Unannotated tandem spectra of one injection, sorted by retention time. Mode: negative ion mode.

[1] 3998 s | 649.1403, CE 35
strong (>30%): 606.2248
medium (5-30%): 632.1004 617.4344 604.5947 589.3071 561.0074 487.3097
weak (<5%): 614.3135 612.1096 603.5931 577.4219 551.4793 550.5273 518.0969

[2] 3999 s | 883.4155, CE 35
strong (>30%): 873.9016 865.3265 864.7125 861.4128 844.7358 839.2727 823.6320 813.3217 809.9523 675.8738 627.1511 587.4028 466.3516 455.1164

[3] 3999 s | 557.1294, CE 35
strong (>30%): 514.2862
medium (5-30%): 540.1161 513.5461 512.1371 480.5602 472.2417
weak (<5%): 538.8782 536.4935 522.4121 484.5930 350.3583 325.2844 279.9719 270.9525

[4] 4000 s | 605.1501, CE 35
strong (>30%): 563.1790 545.2857 473.2098 269.0992
medium (5-30%): 443.2308
weak (<5%): 587.0827 586.3849 561.6398 469.6586 462.2001 455.0969 433.5183 311.2366 197.1935

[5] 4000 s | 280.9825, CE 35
strong (>30%): 263.3150 237.0785 235.0154
medium (5-30%): 265.0911 253.2319 244.9454 223.1404 221.0150 218.8243 207.9785 206.9958 155.1629 99.0443 96.9009

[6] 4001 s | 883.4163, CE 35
strong (>30%): 865.2618 839.3494 837.2896 822.0365 796.6968 793.4769 783.6185 719.7108 513.3780 403.0588
medium (5-30%): 767.5810 705.4877 686.9704 507.2794

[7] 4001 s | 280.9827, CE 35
strong (>30%): 265.0768 263.1784 237.0802 235.0857
medium (5-30%): 262.1794 224.8755 223.1685 219.1459 202.9258 197.2473 191.2197 179.1694 158.8773 125.1205

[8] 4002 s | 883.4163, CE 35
strong (>30%): 866.8652 838.3403 832.6617 813.0007 676.4335 606.6120 563.2369 436.4523
medium (5-30%): 865.6840 666.1848 476.3154 411.1907 347.3219 340.2780

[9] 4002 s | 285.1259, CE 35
strong (>30%): 267.1482 241.1761
medium (5-30%): 269.2912 257.0071 252.9643 239.0294 225.1916 171.1361
weak (<5%): 240.1030 223.0968 222.0912 209.2637 155.0000 128.9970

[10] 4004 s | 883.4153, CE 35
strong (>30%): 865.3420 841.6373 822.4911 773.7480 721.1370 580.9246 306.3335
medium (5-30%): 845.6467 807.8821 786.9284 782.4575 781.6437 410.3597 268.2002

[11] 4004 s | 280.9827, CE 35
strong (>30%): 265.1833 263.1741 237.1890
medium (5-30%): 253.2202 245.0351 239.0717 235.0151 219.0471 209.0900 197.2267 170.0366 166.9767 155.0623 96.8721

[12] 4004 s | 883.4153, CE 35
strong (>30%): 866.4600 852.7323 840.4286 822.7172 681.4683
medium (5-30%): 851.5151 848.3420 792.1530 766.5698 764.8814 764.2797 647.3858 471.1087 307.3545

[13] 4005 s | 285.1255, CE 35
strong (>30%): 267.1660 241.2975
medium (5-30%): 269.3138 253.0339
weak (<5%): 268.0709 257.1500 249.1669 243.2045 239.0606 216.9467 201.0261 199.0771 179.1182 154.9235

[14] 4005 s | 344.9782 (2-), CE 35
strong (>30%): 281.0471
medium (5-30%): 327.2616
weak (<5%): 326.2832 309.4847 301.2751 299.2424 183.1363

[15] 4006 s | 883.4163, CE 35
strong (>30%): 866.7386 858.5121 838.3604 777.1530 712.5939 612.1116
medium (5-30%): 852.3176 718.6960 695.9875 676.4702 639.1039 558.2562 384.6947 347.1848

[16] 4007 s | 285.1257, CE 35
strong (>30%): 267.1241 241.3033
medium (5-30%): 269.0979 253.1030 223.1288
weak (<5%): 265.1121 249.2388 239.2986 225.0829 216.9129 175.1565 155.1984 153.0549 111.1391

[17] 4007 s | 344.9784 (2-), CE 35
strong (>30%): 281.0453
medium (5-30%): 327.2984
weak (<5%): 326.1255 309.4200 301.2395 300.4337 299.2250 298.1301 183.0971 160.9187

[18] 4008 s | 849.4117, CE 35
strong (>30%): 832.3077 775.7557
medium (5-30%): 817.7112 812.2241 732.0396 724.0844 699.8074 667.1342 646.2746 570.2928 519.6086 494.3190 469.0952 446.4616

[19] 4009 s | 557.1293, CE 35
strong (>30%): 513.2497
weak (<5%): 539.2200 510.6111 471.2487 425.0097 377.3024 349.1562

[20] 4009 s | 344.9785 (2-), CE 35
strong (>30%): 280.9965
medium (5-30%): 327.3069
weak (<5%): 326.5695 309.3729 301.0165 299.1455 183.1061 161.0507

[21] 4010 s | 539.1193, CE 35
strong (>30%): 530.3863 521.3143 520.4525 514.7640 495.3500 493.9903 492.7150 463.4529 441.5338 408.1407 343.3299 305.3065 269.2856 208.9516

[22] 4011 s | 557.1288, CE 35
strong (>30%): 513.1298
medium (5-30%): 471.1482
weak (<5%): 469.6664 349.1621 345.6893

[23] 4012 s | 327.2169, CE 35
strong (>30%): 309.2816 291.2857
medium (5-30%): 283.2169 227.2062 209.0569 197.0975 185.1756
weak (<5%): 307.0711 281.1367 265.1794 215.0802 201.1529 171.0268 169.0990

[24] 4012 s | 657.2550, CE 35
strong (>30%): 625.3284 613.3414 581.3111
medium (5-30%): 639.2995
weak (<5%): 642.2967 610.9864 595.3497 585.3786 563.4749 561.5172 557.3936 432.1679 294.2101

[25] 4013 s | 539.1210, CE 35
strong (>30%): 524.1874 521.6415 520.7145 517.1969 495.3217 493.2350 431.0833 425.3165 399.1019
medium (5-30%): 463.0673 443.1044 440.7838 335.1662 170.9823

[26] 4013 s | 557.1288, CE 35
strong (>30%): 514.2033
medium (5-30%): 539.5632 513.2197 350.0165
weak (<5%): 540.3996 522.3682 504.0849 490.9308 474.1704 472.1602 427.3904 412.2928 390.9854 221.2115

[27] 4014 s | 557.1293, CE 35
strong (>30%): 513.1632
weak (<5%): 538.7070 521.0275 510.6844 497.3611 471.1829 461.4529 349.2062

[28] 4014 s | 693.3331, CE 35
strong (>30%): 649.5195 647.4283 646.8200 631.6553 588.6044 471.7435
medium (5-30%): 657.1360 651.7560 635.3237 606.4554 535.2386 497.3876 397.0248 221.2528

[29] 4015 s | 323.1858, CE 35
strong (>30%): 305.2424
medium (5-30%): 287.1396 279.2430 265.1240 253.1883 237.2118 209.1443 171.0616
weak (<5%): 277.1090 261.0866 235.1202 183.0445 164.9890 151.1578

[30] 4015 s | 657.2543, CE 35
strong (>30%): 625.3400 613.3203 581.3249
medium (5-30%): 639.2465 610.8149
weak (<5%): 645.9075 621.3514 605.1117 588.8560 583.2958 575.3641 463.1013 289.3618 279.0340

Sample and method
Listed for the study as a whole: Petroselinum crispum, blank sample
Instrument: LTQ-FT (Thermo Fisher Scientific)
Sample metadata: organism: Petroselinum crispum; tissue: shoot; treatment: cultivation shelf grown
Dataset: LC-MS analysis of parsley
Accession: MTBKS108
